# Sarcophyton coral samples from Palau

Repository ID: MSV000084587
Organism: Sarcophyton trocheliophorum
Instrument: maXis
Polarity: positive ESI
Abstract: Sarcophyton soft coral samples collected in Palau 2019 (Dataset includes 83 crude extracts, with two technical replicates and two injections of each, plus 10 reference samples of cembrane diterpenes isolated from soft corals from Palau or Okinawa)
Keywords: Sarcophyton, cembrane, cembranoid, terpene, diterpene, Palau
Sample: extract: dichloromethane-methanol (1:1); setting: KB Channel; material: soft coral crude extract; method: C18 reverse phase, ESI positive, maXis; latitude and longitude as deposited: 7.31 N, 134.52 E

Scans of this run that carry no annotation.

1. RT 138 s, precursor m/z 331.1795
105.0380=100  119.0557=95  131.0572=77  133.0730=78  143.0586=99  145.0752=92  157.0762=90  159.0918=87
169.0774=84  171.0935=80

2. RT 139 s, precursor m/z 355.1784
93.0359=34  105.0387=35  109.0333=31  119.0544=36  133.0727=36  145.0741=31  157.0759=34  161.0717=41
175.0883=40  355.1782=100

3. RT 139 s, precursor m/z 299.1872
105.0388=74  107.0539=79  119.0561=82  133.0725=85  143.0579=95  145.0747=96  157.0761=100  159.0921=83
171.0941=61  183.0930=68

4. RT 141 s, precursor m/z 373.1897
107.0418=4  120.0512=2  163.1114=17  164.1155=2  174.1049=1  298.2030=2  316.2156=6  355.1792=1
371.1734=4  373.1898=100

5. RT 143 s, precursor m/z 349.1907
105.0381=81  119.0560=87  131.0570=74  133.0731=90  135.0523=68  145.0750=100  147.0906=76  157.0757=75
159.0923=69  175.0884=72

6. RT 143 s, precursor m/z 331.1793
105.0383=90  119.0560=90  131.0580=85  133.0733=98  135.0529=73  145.0749=95  157.0763=100  161.0714=77
169.0773=80  171.0924=73

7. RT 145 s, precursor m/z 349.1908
105.0382=99  107.0545=77  119.0553=86  131.0575=82  133.0731=83  145.0739=97  147.0541=83  157.0755=100
159.0919=75  175.0880=83

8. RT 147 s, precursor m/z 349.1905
105.0374=83  107.0533=71  119.0555=100  131.0575=85  133.0732=79  145.0749=83  147.0542=74  157.0756=91
159.0917=80  175.0886=67

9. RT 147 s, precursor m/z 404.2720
105.0385=35  119.0548=37  131.0565=39  175.0533=32  361.1869=32  371.1736=57  374.2249=67  386.2234=100
402.2170=34  402.2981=39

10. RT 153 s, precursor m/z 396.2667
93.0358=27  107.0540=30  109.0331=37  133.0733=37  135.0520=45  145.0746=48  161.0713=30  175.0890=44
355.1779=100  357.1923=33

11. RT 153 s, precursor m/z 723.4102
357.1932=8  361.2259=10  371.1744=35  372.1782=10  373.1898=100  374.1932=22  375.1710=12  375.2038=22
389.1850=12  391.2001=10

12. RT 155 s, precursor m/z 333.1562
105.0384=55  107.0541=42  119.0558=55  131.0574=48  133.0730=55  135.0533=44  143.0585=45  145.0747=56
159.0922=44  333.1565=100

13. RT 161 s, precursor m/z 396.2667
105.0377=29  123.0518=27  133.0747=34  135.0523=27  149.0688=29  159.0910=30  161.0719=34  169.0628=100
175.0889=42  355.1786=82

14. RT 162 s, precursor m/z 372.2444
95.0153=52  119.0555=69  133.0729=70  135.0520=77  145.0735=56  159.0912=51  161.0713=50  173.0717=53
355.1761=73  372.2470=100

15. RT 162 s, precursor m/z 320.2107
105.0379=62  107.0538=47  109.0335=87  119.0558=75  133.0731=100  145.0749=58  147.0912=58  159.0923=55
161.0718=52  175.0891=80

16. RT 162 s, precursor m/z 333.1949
105.0379=98  119.0554=90  131.0574=71  133.0726=82  143.0585=72  145.0750=91  147.0540=69  157.0759=100
159.0919=82  169.0773=73

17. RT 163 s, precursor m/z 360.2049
91.0192=7  105.0381=10  107.0545=9  119.0555=9  131.0587=8  133.0722=7  157.0766=8  159.0925=7
358.1979=7  360.2045=100

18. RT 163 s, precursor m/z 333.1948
105.0385=86  107.0539=58  119.0560=89  131.0573=79  133.0730=100  143.0584=56  145.0746=87  157.0761=80
159.0925=56  161.0717=64

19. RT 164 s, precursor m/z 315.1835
105.0379=90  107.0543=73  119.0559=95  133.0734=72  145.0745=100  157.0762=76  159.0923=80  171.0933=80
173.0730=71  175.0885=89

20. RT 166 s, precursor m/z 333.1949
105.0377=85  119.0559=83  131.0575=85  133.0732=88  143.0588=86  145.0749=100  147.0543=73  157.0761=80
159.0926=84  171.0932=75

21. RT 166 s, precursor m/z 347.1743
105.0376=99  107.0542=69  119.0558=87  133.0731=89  145.0755=100  147.0542=70  147.0899=72  159.0923=70
161.0714=95  175.0884=68

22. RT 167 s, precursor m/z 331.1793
105.0378=73  107.0535=61  119.0559=100  131.0575=76  133.0732=80  145.0746=89  147.0543=72  157.0760=72
169.0771=61  173.0727=61

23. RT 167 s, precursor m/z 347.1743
105.0376=89  119.0556=100  131.0570=80  133.0730=80  143.0585=81  145.0747=98  149.0703=81  157.0765=77
171.0931=66  175.0888=70

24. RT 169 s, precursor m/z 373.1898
107.0533=4  119.0552=3  133.0732=4  145.0748=4  171.0936=3  177.0578=3  326.1996=3  355.1798=6
371.1745=21  373.1899=100

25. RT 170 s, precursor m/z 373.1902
105.0381=5  145.0751=5  174.0671=4  177.0557=13  188.0845=4  220.0789=5  326.1992=14  355.1774=7
371.1744=9  373.1900=100

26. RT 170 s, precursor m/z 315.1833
105.0379=90  119.0556=100  133.0727=79  143.0589=79  145.0745=94  157.0764=78  159.0921=75  161.0718=79
169.0774=81  175.0888=82

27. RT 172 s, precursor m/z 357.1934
91.0192=5  105.0384=6  107.0544=5  119.0564=6  131.0562=7  143.0595=6  149.0703=5  161.0727=7
355.1783=15  357.1935=100

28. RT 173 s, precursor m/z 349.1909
105.0379=89  107.0538=67  119.0554=100  131.0575=83  133.0733=83  143.0583=78  145.0747=98  157.0761=85
161.0720=64  171.0930=72

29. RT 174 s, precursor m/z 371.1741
105.0381=7  107.0550=6  119.0565=11  145.0731=7  177.0609=5  243.1185=8  339.1473=8  353.1632=6
355.1773=7  371.1737=100

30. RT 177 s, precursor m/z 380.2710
105.0378=100  109.0335=73  119.0554=63  131.0574=76  133.0725=85  135.0532=88  145.0743=82  149.0713=64
159.0912=69  175.0890=81

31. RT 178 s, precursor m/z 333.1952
105.0379=87  107.0542=60  119.0559=83  131.0576=87  133.0731=100  145.0748=82  149.0702=60  157.0754=65
159.0917=85  175.0883=59

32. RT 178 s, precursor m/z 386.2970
107.0417=7  120.0512=4  174.1045=4  177.1280=20  178.1308=2  233.0980=2  298.2044=5  316.2163=14
317.2190=3  386.2973=100

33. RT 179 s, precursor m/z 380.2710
105.0377=86  107.0537=87  119.0554=66  121.0716=69  133.0739=94  135.0527=76  145.0732=96  159.0926=73
161.0709=87  175.0897=100

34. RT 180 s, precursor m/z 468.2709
166.0595=9  194.1070=11  234.1291=19  262.1736=3  333.2311=5  402.2533=3  404.2704=100  405.2734=25
406.2757=3  468.2709=68

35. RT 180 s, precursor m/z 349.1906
105.0380=75  107.0543=65  119.0556=83  131.0569=85  133.0736=100  143.0592=73  145.0751=88  157.0757=72
161.0712=75  197.1117=61

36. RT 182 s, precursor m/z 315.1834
105.0382=85  119.0559=94  131.0569=76  133.0731=79  145.0744=91  157.0768=89  159.0916=68  161.0715=70
173.0729=100  175.0890=76

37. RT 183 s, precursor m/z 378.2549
119.0547=81  131.0584=100  133.0724=94  135.0535=81  143.0594=82  145.0743=89  157.0766=74  159.0919=77
163.0497=73  376.2408=76

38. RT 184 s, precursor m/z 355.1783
91.0202=14  119.0551=12  121.0718=15  131.0564=14  133.0734=15  143.0597=15  145.0748=14  157.0760=11
171.0948=12  355.1783=100

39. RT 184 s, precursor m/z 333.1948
105.0378=100  109.0335=68  119.0554=84  131.0573=81  133.0734=99  135.0523=83  145.0749=77  157.0762=81
159.0925=81  161.0716=74

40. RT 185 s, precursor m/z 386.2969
107.0415=2  120.0520=1  121.0589=2  177.1283=33  178.1320=4  316.2163=3  386.2971=100

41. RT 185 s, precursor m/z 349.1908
105.0377=92  107.0545=79  119.0559=98  131.0570=79  133.0735=72  145.0753=100  157.0761=97  161.0717=76
171.0934=76  175.0892=80

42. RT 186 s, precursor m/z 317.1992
105.0382=98  109.0337=78  119.0558=92  133.0734=100  143.0588=77  145.0748=99  157.0766=82  159.0923=91
161.0721=75  175.0892=96

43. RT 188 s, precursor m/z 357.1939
105.0386=4  107.0538=3  119.0555=3  133.0738=3  135.0525=3  147.0914=3  161.0736=3  339.1826=3
355.1804=4  357.1939=100

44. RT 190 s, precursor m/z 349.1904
105.0379=82  107.0542=74  119.0558=89  133.0731=100  135.0531=68  143.0587=67  145.0748=96  147.0905=79
159.0922=67  175.0887=82

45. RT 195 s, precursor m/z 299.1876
105.0377=85  119.0556=100  131.0570=69  143.0585=88  145.0751=92  157.0758=96  159.0559=97  159.0922=77
175.0883=88  299.1871=81

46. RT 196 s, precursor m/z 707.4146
355.1780=5  357.1940=62  358.1973=16  359.2081=8  371.1739=14  372.1780=4  373.1899=100  374.1932=23
375.2031=9  375.2411=7

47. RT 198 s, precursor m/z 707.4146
355.1786=5  357.1943=100  358.1978=23  359.2075=11  371.1737=13  373.1900=67  374.1939=15  375.2040=10
375.2412=8

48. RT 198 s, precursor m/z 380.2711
105.0379=44  107.0536=59  109.0334=45  133.0732=77  143.0586=72  145.0748=59  159.0922=51  161.0715=100
173.1094=52  175.0891=67

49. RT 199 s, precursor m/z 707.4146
355.1794=10  357.1943=100  358.1978=22  359.2058=6  371.1741=17  372.1781=6  373.1898=56  374.1937=12
375.2048=12  377.2216=7

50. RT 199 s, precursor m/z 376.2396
105.0380=74  107.0544=79  119.0557=70  133.0733=84  145.0753=84  157.0759=69  159.0909=76  161.0718=72
177.0683=60  376.2392=100

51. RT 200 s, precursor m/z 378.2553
105.0380=86  107.0541=77  119.0556=72  131.0583=78  133.0728=100  145.0748=94  147.0907=68  157.0768=72
161.0712=74  175.0886=74

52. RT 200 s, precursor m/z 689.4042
355.1785=62  356.1819=14  357.1942=100  358.1975=21  359.2068=6

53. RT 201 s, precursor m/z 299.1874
105.0382=91  119.0556=80  133.0740=72  143.0588=100  157.0763=97  161.0717=74  223.1297=93  241.1415=94
251.1268=84  299.1875=74

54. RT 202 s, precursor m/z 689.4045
355.1784=21  356.1818=5  357.1943=100  358.1980=20  359.2079=7

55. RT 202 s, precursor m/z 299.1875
105.0381=89  107.0539=70  119.0554=72  131.0573=90  143.0581=79  145.0748=82  157.0755=100  159.0556=64
159.0924=89  169.0779=68

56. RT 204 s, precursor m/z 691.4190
355.1791=11  356.1826=4  357.1940=100  358.1976=23  359.2086=12

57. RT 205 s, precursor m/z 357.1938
91.0189=1  105.0382=2  119.0548=2  145.0741=3  147.0536=1  183.0936=1  217.0993=2  339.1784=1
355.1777=8  357.1936=100

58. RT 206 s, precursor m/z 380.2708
105.0373=81  107.0542=93  109.0332=72  119.0555=94  133.0720=100  143.0597=68  157.0750=80  159.0921=80
161.0716=75  175.0883=86

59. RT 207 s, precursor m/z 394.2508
105.0375=90  119.0552=71  131.0585=70  133.0728=100  145.0745=79  149.0711=89  157.0754=70  159.0927=67
161.0719=89  171.0933=67

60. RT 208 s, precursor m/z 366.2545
105.0381=75  107.0536=76  119.0554=85  131.0569=74  133.0734=100  145.0741=97  147.0901=65  149.0711=82
157.0759=87  161.0705=71
